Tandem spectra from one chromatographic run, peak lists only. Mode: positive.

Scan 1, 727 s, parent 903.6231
344.1533 : 942, 391.2821 : 794, 486.2410 : 592, 589.4686 : 727, 791.4946 : 2194, 792.4846 : 579, 792.5565 : 552, 793.5178 : 511,
794.5002 : 700, 795.1835 : 511, 839.4938 : 606, 840.4926 : 619, 898.6946 : 834, 899.5966 : 929, 900.5653 : 538, 900.6796 : 915,
901.6241 : 525, 903.6143 : 10000

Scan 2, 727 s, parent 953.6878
162.1287 : 970, 236.1761 : 1556, 237.1155 : 1340, 293.1741 : 1110, 314.1746 : 2142, 342.1713 : 970, 343.1769 : 1171, 358.1609 : 1356,
368.1452 : 1187, 370.1541 : 1202, 378.1921 : 986, 388.1768 : 1510, 389.2701 : 925, 391.2753 : 1094, 404.1801 : 1048, 406.1856 : 2280,
416.2202 : 1202, 421.2609 : 1433, 422.2627 : 1217, 443.2208 : 1603, 446.1812 : 1510, 478.3209 : 1140, 519.3668 : 1002, 614.4347 : 955,
704.5099 : 1032, 725.4872 : 1171, 784.5119 : 1063, 790.5494 : 986, 845.5018 : 1279, 846.5518 : 1233, 876.6335 : 1002, 896.6248 : 1449,
898.6365 : 4053, 899.6367 : 1479, 950.6249 : 1294, 953.6776 : 10000

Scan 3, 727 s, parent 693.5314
193.0773 : 399, 285.0957 : 322, 411.2723 : 525, 412.2703 : 784, 651.4823 : 266, 689.6515 : 364, 690.5161 : 854, 691.4357 : 602,
691.4869 : 909, 691.6108 : 623, 693.5276 : 10000

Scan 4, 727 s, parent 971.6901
122.0979 : 2960, 128.1096 : 3267, 168.0982 : 2910, 185.1302 : 2960, 217.1092 : 4645, 329.2107 : 3165, 351.1006 : 3370, 354.1699 : 2347,
372.1825 : 5357, 373.1868 : 3112, 382.1630 : 2399, 400.1817 : 3777, 401.1850 : 3982, 418.1887 : 10000, 418.2311 : 2960, 419.1821 : 2602,
427.0360 : 3165, 515.2999 : 2857, 518.2681 : 2960, 581.2775 : 2246, 647.5010 : 2144, 658.5265 : 3062, 803.4665 : 2297, 810.5827 : 3572,
853.6134 : 2399, 858.5407 : 4850, 860.5568 : 3827, 868.5393 : 2144, 890.6876 : 3165, 910.6360 : 3725, 911.6356 : 4185, 911.6791 : 4595,
912.6719 : 7502, 967.6401 : 3370, 969.5884 : 2144, 969.6611 : 3317

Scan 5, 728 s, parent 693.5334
267.0788 : 153, 353.2224 : 428, 353.8903 : 249, 411.2666 : 987, 412.2662 : 246, 588.5737 : 210, 651.4740 : 153, 689.5529 : 157,
690.5197 : 185, 691.4922 : 363, 693.5253 : 10000

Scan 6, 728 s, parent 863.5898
209.0790 : 1323, 219.1029 : 908, 229.0887 : 953, 231.0973 : 1065, 247.1012 : 2186, 265.1055 : 1076, 275.0910 : 1603, 277.0971 : 785,
287.0913 : 986, 289.1079 : 829, 290.1734 : 953, 291.0850 : 998, 293.1001 : 1805, 295.1060 : 729, 305.0955 : 964, 309.0885 : 796,
311.1131 : 4753, 316.1589 : 998, 333.0944 : 796, 334.1012 : 729, 351.1167 : 1469, 360.1356 : 964, 391.2829 : 1188, 494.2786 : 706,
583.2424 : 1827, 609.2676 : 818, 678.4918 : 762, 689.4264 : 1121, 801.5450 : 2489, 803.5627 : 2646, 804.5612 : 729, 859.6061 : 1367,
860.6108 : 1559, 860.7560 : 684, 861.5717 : 7095, 863.5846 : 10000

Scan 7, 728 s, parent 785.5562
115.1101 : 654, 421.2515 : 858, 677.4150 : 558, 726.1615 : 776, 729.5223 : 545, 781.6433 : 954, 783.0643 : 586, 783.5823 : 640,
785.5502 : 10000

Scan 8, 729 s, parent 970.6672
104.0792 : 226, 122.0960 : 219, 251.1806 : 215, 326.1657 : 270, 327.1714 : 273, 334.2115 : 215, 336.1651 : 277, 344.1985 : 273,
354.1650 : 936, 372.1812 : 757, 373.1803 : 240, 382.1644 : 543, 390.1893 : 240, 400.1729 : 1100, 401.1742 : 295, 418.1884 : 1971,
419.1838 : 495, 436.1942 : 222, 492.2483 : 248, 564.3650 : 219, 605.3984 : 361, 798.5146 : 667, 799.5244 : 299, 801.5403 : 240,
850.5999 : 244, 851.6088 : 259, 858.5247 : 331, 859.5479 : 251, 910.6357 : 1276, 911.6408 : 823, 912.6440 : 423, 913.6641 : 528,
914.6528 : 361, 967.7018 : 306, 968.7014 : 295, 970.6572 : 10000

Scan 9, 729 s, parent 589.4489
125.0949 : 511, 135.1142 : 794, 137.1326 : 421, 139.0737 : 964, 149.0935 : 486, 151.1470 : 511, 163.1128 : 389, 191.1757 : 486,
201.1626 : 365, 219.1740 : 745, 265.1781 : 818, 317.1647 : 648, 318.1785 : 575, 417.1993 : 551, 417.2978 : 656, 448.1208 : 551,
477.3131 : 551, 529.4226 : 527, 587.4160 : 1401, 587.5308 : 454, 589.4421 : 10000

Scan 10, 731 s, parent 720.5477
204.1016 : 416, 208.1357 : 214, 216.1424 : 230, 234.1479 : 845, 242.1191 : 268, 260.1288 : 511, 278.1385 : 1251, 279.1413 : 796,
280.1619 : 352, 296.1503 : 328, 324.1432 : 1344, 325.1471 : 378, 342.1548 : 228, 372.2488 : 318, 384.1612 : 544, 390.2616 : 938,
391.2647 : 432, 392.2773 : 290, 393.2822 : 233, 410.2936 : 292, 436.2703 : 1632, 437.2695 : 561, 452.2985 : 793, 453.3087 : 354,
454.2771 : 1202, 496.2913 : 3984, 497.2976 : 767, 498.2974 : 423, 548.3914 : 900, 549.3981 : 349, 566.4120 : 399, 608.4151 : 3069,
609.4197 : 924, 610.4238 : 337, 611.4294 : 223, 720.5402 : 10000

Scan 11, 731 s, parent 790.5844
198.9701 : 886, 231.1020 : 411, 261.0775 : 474, 277.0995 : 617, 280.0937 : 573, 287.0918 : 403, 303.1772 : 555, 305.1022 : 510,
306.2169 : 421, 323.1153 : 886, 330.1601 : 555, 333.2026 : 510, 349.1770 : 751, 369.2157 : 421, 376.1837 : 528, 464.2577 : 429,
465.2440 : 707, 548.3867 : 3398, 549.3890 : 903, 550.3870 : 680, 566.3394 : 608, 617.3991 : 573, 677.4290 : 644, 678.4537 : 2656,
679.4476 : 1145, 679.5960 : 519, 729.5184 : 626, 746.5894 : 563, 760.9056 : 573, 786.5592 : 1082, 787.0523 : 662, 787.5526 : 724,
788.5136 : 537, 788.5779 : 492, 789.0618 : 447, 790.5790 : 10000

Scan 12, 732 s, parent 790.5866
198.9767 : 440, 207.1040 : 286, 235.0987 : 264, 247.1043 : 179, 277.9284 : 195, 279.1366 : 220, 285.1880 : 204, 303.1921 : 182,
323.1077 : 280, 348.1877 : 324, 353.1190 : 198, 376.1631 : 251, 393.1594 : 186, 409.1743 : 280, 436.2658 : 299, 464.2595 : 217,
465.2484 : 220, 505.2805 : 229, 548.3918 : 965, 549.3967 : 616, 566.3348 : 292, 567.3174 : 229, 576.3857 : 233, 577.3884 : 189,
617.4007 : 201, 618.4027 : 258, 677.4264 : 415, 678.4553 : 1692, 679.4633 : 764, 729.5986 : 189, 731.5410 : 229, 786.5600 : 226,
787.0695 : 220, 787.5674 : 446, 787.5840 : 384, 790.5806 : 10000

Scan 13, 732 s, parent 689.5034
411.2726 : 2754, 465.2481 : 1252, 466.2523 : 1074, 577.3738 : 3167, 578.3478 : 734, 685.4206 : 823, 686.4436 : 680, 687.4545 : 894,
687.5270 : 1163, 689.4991 : 10000

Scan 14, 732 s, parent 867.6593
270.1496 : 1623, 277.1106 : 1776, 288.1591 : 1844, 290.1725 : 1370, 293.1042 : 1405, 300.1487 : 1438, 305.0997 : 1641, 316.1615 : 1472,
323.1102 : 3841, 344.1536 : 3095, 360.1450 : 3704, 362.1619 : 10000, 363.1629 : 1573, 380.1716 : 2115, 397.1854 : 1353, 400.2482 : 1522,
434.2217 : 1709, 486.3610 : 3264, 519.3681 : 3215, 520.3607 : 1472, 583.2581 : 1336, 588.3483 : 1590, 610.2765 : 1709, 678.4971 : 1370,
698.4582 : 2452, 700.4739 : 3941, 758.4800 : 2199, 760.5032 : 4822, 761.5085 : 2013, 810.5922 : 1979, 812.6036 : 8068, 813.6042 : 3095,
863.5967 : 1556, 864.5993 : 1826, 865.5049 : 8103, 865.6320 : 8748

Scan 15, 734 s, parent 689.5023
149.0606 : 312, 189.0894 : 216, 353.1167 : 327, 465.2483 : 1694, 466.2386 : 352, 467.2549 : 367, 533.4000 : 367, 575.4105 : 201,
577.3735 : 3013, 578.3748 : 669, 579.3662 : 473, 585.4506 : 322, 629.4524 : 196, 630.4788 : 196, 685.9998 : 327, 686.4368 : 588,
687.4463 : 322, 687.5184 : 1528, 689.4981 : 10000

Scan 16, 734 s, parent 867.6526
270.1476 : 1111, 270.9896 : 1086, 272.1644 : 1111, 287.0904 : 1300, 288.1597 : 909, 290.1756 : 1439, 305.1012 : 2551, 316.1530 : 2058,
323.1143 : 2323, 334.1686 : 909, 360.1442 : 1250, 361.1439 : 1099, 362.1609 : 3813, 363.1590 : 1718, 400.2473 : 997, 436.2351 : 1427,
486.3604 : 2172, 487.3601 : 909, 519.3681 : 3308, 520.3681 : 1389, 583.2534 : 1957, 584.2605 : 1250, 585.2406 : 934, 698.4611 : 1237,
700.4708 : 2551, 701.4704 : 1035, 756.4971 : 909, 758.4818 : 1742, 760.4974 : 3220, 810.5904 : 4431, 811.5918 : 2462, 812.5981 : 4961,
864.5636 : 1225, 865.5135 : 6172, 865.6383 : 7539, 867.6469 : 10000

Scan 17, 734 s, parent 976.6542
123.1060 : 504, 245.0794 : 548, 310.1782 : 725, 317.1358 : 681, 326.1689 : 539, 345.1329 : 566, 356.1767 : 734, 360.1573 : 539,
363.1439 : 743, 372.1847 : 672, 373.1862 : 858, 377.1262 : 575, 378.1733 : 707, 380.1658 : 548, 402.1950 : 504, 418.1872 : 707,
419.1905 : 1592, 420.1898 : 601, 421.2633 : 548, 433.2606 : 539, 800.5246 : 575, 860.5533 : 539, 861.5970 : 495, 894.6757 : 566,
912.6432 : 1229, 913.6658 : 804, 942.9348 : 513, 971.6685 : 3174, 972.6711 : 10000, 972.8180 : 513, 973.1897 : 557, 973.5082 : 504,
973.6831 : 7393, 974.6915 : 3369, 974.8226 : 734, 976.6412 : 2678

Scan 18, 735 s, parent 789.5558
198.9730 : 204, 207.1021 : 172, 235.0962 : 648, 251.0935 : 193, 279.0872 : 984, 297.1003 : 216, 348.1814 : 198, 393.1495 : 184,
490.3132 : 147, 505.2808 : 290, 506.2846 : 198, 518.3575 : 192, 544.3209 : 146, 548.3888 : 641, 549.3974 : 272, 562.3361 : 287,
565.2988 : 594, 566.3225 : 167, 617.4025 : 375, 618.4031 : 221, 619.4043 : 197, 673.4544 : 147, 674.4567 : 583, 675.4697 : 280,
677.4246 : 1802, 678.4468 : 1312, 679.4499 : 465, 729.5258 : 486, 730.5306 : 404, 731.5371 : 181, 785.5636 : 293, 786.0543 : 281,
786.5837 : 2625, 787.0480 : 194, 787.5890 : 2050, 789.5493 : 10000

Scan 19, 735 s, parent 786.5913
190.1284 : 475, 207.1026 : 370, 235.0979 : 950, 236.0995 : 399, 251.0951 : 595, 261.0871 : 370, 279.0856 : 3303, 280.0941 : 370,
348.1806 : 432, 404.2864 : 350, 464.2663 : 350, 465.2445 : 418, 465.2885 : 374, 466.2628 : 341, 505.2737 : 1133, 548.3944 : 446,
549.3846 : 413, 562.3358 : 734, 565.3016 : 1527, 566.3260 : 782, 577.3734 : 399, 596.4213 : 394, 617.4080 : 1061, 618.4111 : 485,
621.3586 : 461, 672.4415 : 1455, 673.4556 : 764, 674.4622 : 1791, 675.4637 : 1652, 677.4251 : 3870, 678.4471 : 1738, 679.4509 : 1008,
729.5311 : 1124, 784.0778 : 355, 784.5713 : 3408, 786.5855 : 10000

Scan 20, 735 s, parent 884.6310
122.1004 : 277, 130.1640 : 329, 150.0870 : 404, 225.1452 : 231, 232.1560 : 364, 247.1580 : 295, 284.1673 : 260, 300.1585 : 254,
302.1753 : 445, 310.1443 : 347, 317.1736 : 254, 328.1530 : 947, 333.0919 : 283, 346.1588 : 433, 364.1758 : 439, 374.1598 : 647,
375.1639 : 271, 392.1750 : 647, 407.2466 : 231, 453.1637 : 497, 472.2469 : 341, 600.3429 : 387, 712.4760 : 381, 713.4719 : 271,
768.5944 : 329, 769.5344 : 260, 772.4963 : 422, 773.5130 : 624, 777.5184 : 428, 824.5930 : 1017, 825.6109 : 837, 827.6047 : 260,
881.5347 : 254, 881.6553 : 618, 882.6498 : 601, 884.6225 : 10000

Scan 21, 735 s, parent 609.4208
369.2008 : 440, 441.2402 : 440, 606.4304 : 241, 606.5374 : 351, 607.3728 : 367, 609.4167 : 10000

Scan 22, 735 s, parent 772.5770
138.0636 : 400, 166.0956 : 1483, 194.1319 : 559, 195.0007 : 630, 203.0730 : 533, 206.0642 : 506, 207.1357 : 1252, 219.0593 : 773,
249.0710 : 1110, 256.0807 : 409, 265.0714 : 1359, 267.0877 : 1537, 293.1674 : 586, 301.2174 : 586, 335.2197 : 773, 351.1978 : 995,
377.2483 : 435, 391.2808 : 4121, 392.2878 : 1918, 393.2823 : 701, 424.2662 : 453, 481.3430 : 409, 519.3613 : 1216, 520.3519 : 444,
530.3138 : 409, 554.4027 : 648, 578.5082 : 586, 589.4335 : 400, 603.3869 : 693, 663.4005 : 861, 665.4091 : 613, 703.5272 : 426,
715.5156 : 1110, 768.6042 : 728, 770.5522 : 764, 772.5723 : 10000

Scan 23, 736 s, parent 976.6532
283.1981 : 739, 351.1017 : 528, 358.1995 : 810, 360.1167 : 528, 363.1440 : 1385, 372.1819 : 540, 373.2115 : 681, 374.1890 : 998,
401.1872 : 458, 402.1834 : 798, 418.1925 : 822, 419.1893 : 610, 420.1916 : 516, 423.1598 : 493, 799.5306 : 869, 851.6367 : 704,
859.5626 : 669, 860.5665 : 446, 872.6608 : 598, 911.6364 : 528, 912.6440 : 1655, 913.6554 : 681, 914.6618 : 646, 915.6093 : 739,
917.6376 : 1151, 971.6664 : 2019, 972.6718 : 10000, 973.6847 : 4014, 974.6876 : 2148, 976.6541 : 2664

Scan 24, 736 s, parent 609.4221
369.2108 : 69, 441.2305 : 290, 442.2363 : 127, 479.2646 : 69, 606.4326 : 113, 607.4780 : 78, 609.4155 : 10000

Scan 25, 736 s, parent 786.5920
189.0917 : 363, 205.0889 : 374, 207.1019 : 650, 233.0825 : 343, 235.0965 : 1733, 236.0994 : 229, 251.0889 : 233, 261.0706 : 441,
279.0872 : 2949, 280.0884 : 435, 297.0960 : 660, 353.1558 : 238, 505.2755 : 826, 518.3640 : 250, 544.3325 : 491, 548.3884 : 384,
562.3351 : 607, 563.3401 : 254, 565.3010 : 958, 566.3201 : 266, 617.4008 : 1361, 618.4009 : 414, 672.4413 : 477, 673.4579 : 461,
674.4589 : 1508, 675.4653 : 696, 676.4665 : 276, 677.4222 : 3647, 678.4282 : 1606, 679.4282 : 296, 729.5285 : 1562, 730.5306 : 1048,
731.5345 : 296, 733.4893 : 237, 784.5666 : 1279, 786.5859 : 10000

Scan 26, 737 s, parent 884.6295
122.0986 : 190, 275.1330 : 215, 275.1858 : 187, 282.1484 : 170, 284.1620 : 299, 285.1772 : 236, 300.1604 : 250, 302.1766 : 732,
311.1519 : 167, 311.2431 : 307, 328.1541 : 443, 329.1650 : 215, 330.1619 : 247, 335.2094 : 172, 346.1570 : 422, 356.1482 : 201,
364.1739 : 417, 374.1603 : 1312, 375.1661 : 221, 376.1764 : 158, 392.1696 : 494, 393.1683 : 167, 448.2333 : 172, 471.2548 : 161,
565.3024 : 233, 661.4173 : 155, 696.4766 : 187, 712.4783 : 399, 713.4783 : 204, 772.4912 : 911, 773.4863 : 307, 824.5963 : 925,
825.6065 : 856, 881.6027 : 195, 881.6533 : 353, 884.6224 : 10000

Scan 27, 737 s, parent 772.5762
123.0462 : 361, 139.0694 : 367, 151.0708 : 560, 166.0951 : 1030, 192.0614 : 536, 194.1273 : 837, 195.0003 : 494, 195.1308 : 385,
207.1362 : 1770, 211.0901 : 500, 215.1286 : 421, 221.0968 : 349, 222.1581 : 403, 225.1464 : 482, 249.0713 : 572, 267.0827 : 572,
279.1544 : 1060, 321.2089 : 319, 322.2089 : 740, 335.2189 : 1481, 336.2230 : 596, 378.2788 : 439, 391.2842 : 6353, 392.2849 : 2986,
393.2933 : 488, 407.2390 : 391, 519.3657 : 1252, 520.3707 : 1102, 521.3630 : 355, 575.4291 : 1036, 663.4066 : 632, 690.5101 : 349,
715.5205 : 397, 769.6167 : 476, 770.5652 : 650, 772.5677 : 10000

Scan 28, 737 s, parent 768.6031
166.0972 : 2534, 195.0030 : 1578, 198.9744 : 1025, 207.1040 : 1385, 207.1360 : 1801, 222.1596 : 1094, 233.0788 : 1053, 235.0999 : 2008,
279.0874 : 3047, 279.1566 : 969, 280.0884 : 886, 293.1744 : 2078, 297.0955 : 2036, 322.2168 : 956, 327.3293 : 886, 335.2180 : 3213,
336.2115 : 1233, 349.2291 : 817, 353.1531 : 2756, 378.2790 : 1177, 391.2827 : 10000, 392.2842 : 2202, 449.2889 : 1066, 465.2831 : 956,
519.3635 : 2355, 520.3580 : 928, 554.4019 : 983, 555.4083 : 886, 564.3807 : 1025, 595.4210 : 1676, 596.4138 : 956, 660.4363 : 928,
707.5528 : 997, 765.4629 : 803, 765.5080 : 1039, 768.5997 : 1663

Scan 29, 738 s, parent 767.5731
111.0441 : 1948, 166.0949 : 1743, 194.1255 : 2410, 194.1515 : 1692, 195.0016 : 3025, 205.0844 : 3743, 207.1041 : 2307, 207.1343 : 4153,
218.1731 : 1641, 233.0780 : 2769, 235.0956 : 6616, 279.0854 : 7051, 280.0896 : 4026, 297.0997 : 4358, 297.1338 : 2410, 312.1467 : 2256,
322.2126 : 1615, 335.2196 : 7690, 353.1597 : 10000, 354.1510 : 2384, 391.2790 : 6104, 409.2224 : 1692, 410.2230 : 3538, 411.2199 : 1641,
424.2627 : 1615, 425.2731 : 2563, 465.2780 : 5024, 519.3659 : 4255, 522.3427 : 2256, 554.4046 : 2102, 575.4222 : 2230, 595.4224 : 3589,
596.4274 : 1718, 636.4523 : 1820, 763.5474 : 1564, 765.5275 : 2590

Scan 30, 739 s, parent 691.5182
207.1003 : 84, 335.1103 : 124, 353.1148 : 117, 355.1398 : 84, 447.2309 : 189, 449.2552 : 167, 459.3296 : 72, 465.2473 : 384,
466.2511 : 132, 467.2613 : 671, 468.2646 : 201, 469.2702 : 72, 523.3250 : 69, 533.3895 : 79, 534.3858 : 69, 577.3705 : 1608,
578.3740 : 361, 579.3871 : 2255, 580.3907 : 652, 580.6083 : 75, 581.3936 : 209, 629.4630 : 71, 635.4498 : 78, 689.4990 : 3232,
691.5129 : 10000

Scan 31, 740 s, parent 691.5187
305.1701 : 79, 335.1118 : 62, 353.1252 : 53, 355.1400 : 73, 391.1639 : 55, 421.2543 : 54, 425.3122 : 61, 449.2527 : 77,
450.2510 : 70, 465.2448 : 371, 466.2547 : 146, 467.2626 : 735, 468.2676 : 149, 472.8265 : 65, 496.2325 : 56, 505.3164 : 54,
510.8432 : 55, 523.3311 : 106, 577.3065 : 55, 577.3727 : 392, 578.3738 : 163, 579.0233 : 91, 579.3892 : 2144, 580.3928 : 625,
581.3914 : 189, 583.1058 : 57, 633.4190 : 55, 635.4522 : 84, 636.4426 : 61, 681.3148 : 76, 689.1265 : 73, 689.4982 : 1978,
689.6430 : 76, 691.5137 : 10000

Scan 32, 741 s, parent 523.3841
521.4421 : 518, 523.3765 : 10000

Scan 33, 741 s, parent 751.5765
184.0768 : 361, 251.1013 : 447, 469.3118 : 792, 470.3181 : 353, 685.3490 : 525, 689.5039 : 336, 709.3726 : 1644, 710.3802 : 749,
711.3793 : 740, 712.3902 : 516, 748.5462 : 835, 751.5669 : 10000

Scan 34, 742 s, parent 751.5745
151.1019 : 224, 297.2022 : 259, 299.1287 : 318, 427.2751 : 212, 431.2486 : 404, 432.2387 : 404, 469.3119 : 648, 470.3160 : 251,
471.3156 : 165, 508.3228 : 212, 510.3566 : 149, 515.3894 : 243, 538.3789 : 149, 605.8911 : 247, 625.4716 : 326, 637.4225 : 224,
645.4357 : 365, 692.5163 : 161, 709.3829 : 675, 710.3792 : 408, 711.3892 : 612, 748.5453 : 349, 749.5418 : 353, 751.5684 : 10000

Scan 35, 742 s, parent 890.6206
122.0956 : 1620, 123.0978 : 1299, 128.1060 : 1328, 130.1586 : 1475, 217.1343 : 876, 245.1194 : 1548, 252.1240 : 847, 279.0826 : 1737,
291.1306 : 1212, 302.1795 : 1387, 311.2439 : 1110, 328.1547 : 876, 337.1263 : 1241, 376.1642 : 861, 382.2616 : 1007, 393.1739 : 1241,
664.3974 : 905, 717.4549 : 1051, 770.5826 : 789, 773.4988 : 1066, 775.5137 : 905, 778.4698 : 964, 786.5880 : 817, 789.5500 : 2496,
825.6078 : 992, 826.6061 : 1139, 827.6052 : 1022, 828.6223 : 832, 829.5803 : 1022, 830.5919 : 1139, 831.6005 : 1007, 885.6349 : 2554,
886.5067 : 847, 886.6304 : 10000, 887.6363 : 7241, 888.6138 : 2263

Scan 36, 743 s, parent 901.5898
130.1598 : 1029, 136.1125 : 1113, 222.0852 : 807, 266.9961 : 807, 279.0888 : 1127, 328.1893 : 904, 459.2169 : 709, 485.2236 : 737,
515.2308 : 1099, 531.2375 : 1586, 559.2397 : 848, 560.2362 : 1364, 563.2650 : 3992, 564.2641 : 1377, 565.2739 : 1071, 565.3513 : 946,
590.2567 : 834, 591.2605 : 10000, 591.3705 : 876, 592.2571 : 2656, 593.2604 : 723, 622.2789 : 1614, 623.2860 : 4590, 624.2790 : 1057,
731.4598 : 709, 734.4837 : 890, 789.5566 : 682, 790.5619 : 1141, 791.4904 : 932, 791.5526 : 668, 839.4922 : 834, 843.6111 : 1015,
846.6041 : 862, 881.0306 : 793, 897.5504 : 793, 901.5795 : 5703

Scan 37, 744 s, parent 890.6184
107.0709 : 649, 121.0729 : 597, 122.0964 : 2262, 124.0893 : 681, 207.1011 : 1026, 223.1356 : 649, 279.0870 : 701, 291.1198 : 827,
292.2069 : 628, 294.2468 : 607, 303.1766 : 691, 311.2446 : 691, 319.1142 : 880, 328.1451 : 942, 337.1260 : 1476, 338.1270 : 681,
358.1606 : 639, 376.1602 : 555, 390.1834 : 639, 714.4767 : 764, 718.4765 : 565, 719.5375 : 701, 768.5907 : 534, 774.5068 : 1351,
789.5399 : 796, 826.6050 : 900, 827.6085 : 1183, 829.5742 : 1172, 830.5805 : 953, 885.6298 : 1403, 886.2616 : 544, 886.6247 : 10000,
887.6296 : 3865, 888.5640 : 670, 888.6158 : 1791, 890.6077 : 4763

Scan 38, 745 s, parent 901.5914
130.1603 : 824, 131.1618 : 785, 132.1026 : 721, 136.1092 : 1287, 180.1818 : 772, 215.0879 : 772, 279.1577 : 1351, 477.2544 : 695,
515.2381 : 914, 531.2399 : 3438, 531.4212 : 862, 532.2511 : 991, 540.2186 : 759, 549.2447 : 1068, 558.2223 : 1442, 559.2376 : 2832,
560.2472 : 1338, 563.2643 : 5869, 564.2698 : 2266, 565.2584 : 888, 575.2715 : 785, 591.2600 : 10000, 592.2640 : 6372, 593.2679 : 1017,
622.2759 : 1223, 623.2909 : 4170, 624.2906 : 2510, 733.4892 : 798, 779.5835 : 746, 790.5640 : 1338, 791.5494 : 1338, 839.4803 : 811,
870.5575 : 991, 898.6701 : 746, 899.3558 : 785, 901.5872 : 8135

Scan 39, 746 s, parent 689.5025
151.0814 : 91, 211.0618 : 84, 308.1435 : 100, 347.1876 : 80, 353.1189 : 271, 391.1879 : 76, 392.1833 : 123, 403.2401 : 118,
409.1840 : 86, 459.3111 : 153, 465.2458 : 1454, 465.3016 : 88, 466.2507 : 381, 467.2651 : 292, 468.2638 : 143, 469.2612 : 103,
503.3091 : 86, 504.8778 : 91, 506.3136 : 76, 521.3075 : 304, 533.3825 : 155, 539.3970 : 91, 559.3605 : 126, 560.3680 : 87,
577.2062 : 103, 577.3735 : 3008, 578.3783 : 1310, 579.3841 : 1097, 580.3868 : 257, 633.4307 : 114, 635.4415 : 81, 643.0736 : 86,
678.5973 : 90, 685.4323 : 98, 686.9728 : 163, 689.4981 : 10000

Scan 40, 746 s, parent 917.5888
333.1036 : 363, 351.1122 : 520, 480.2516 : 515, 503.2479 : 720, 520.2422 : 429, 521.2543 : 472, 552.2726 : 1345, 564.2357 : 424,
565.2488 : 1583, 566.2507 : 1259, 567.2534 : 472, 579.2616 : 4468, 580.2618 : 2712, 581.2580 : 1135, 582.2844 : 348, 607.2553 : 687,
633.3698 : 386, 639.2819 : 4641, 640.2844 : 2227, 641.2863 : 720, 745.4797 : 734, 746.4943 : 544, 747.4874 : 482, 799.5543 : 558,
800.5620 : 529, 806.5216 : 620, 844.5516 : 353, 857.6087 : 529, 858.6088 : 439, 885.5571 : 343, 913.6786 : 515, 914.2010 : 377,
914.6729 : 715, 915.5889 : 381, 915.6811 : 591, 917.5822 : 10000

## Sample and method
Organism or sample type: Cyanobacteria
Mass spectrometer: maXis
Preparation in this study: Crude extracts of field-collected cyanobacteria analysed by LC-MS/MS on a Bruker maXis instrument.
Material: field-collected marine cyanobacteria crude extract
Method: maXis LC-MS/MS
Study: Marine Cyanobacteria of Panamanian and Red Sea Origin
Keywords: cyanobacteria
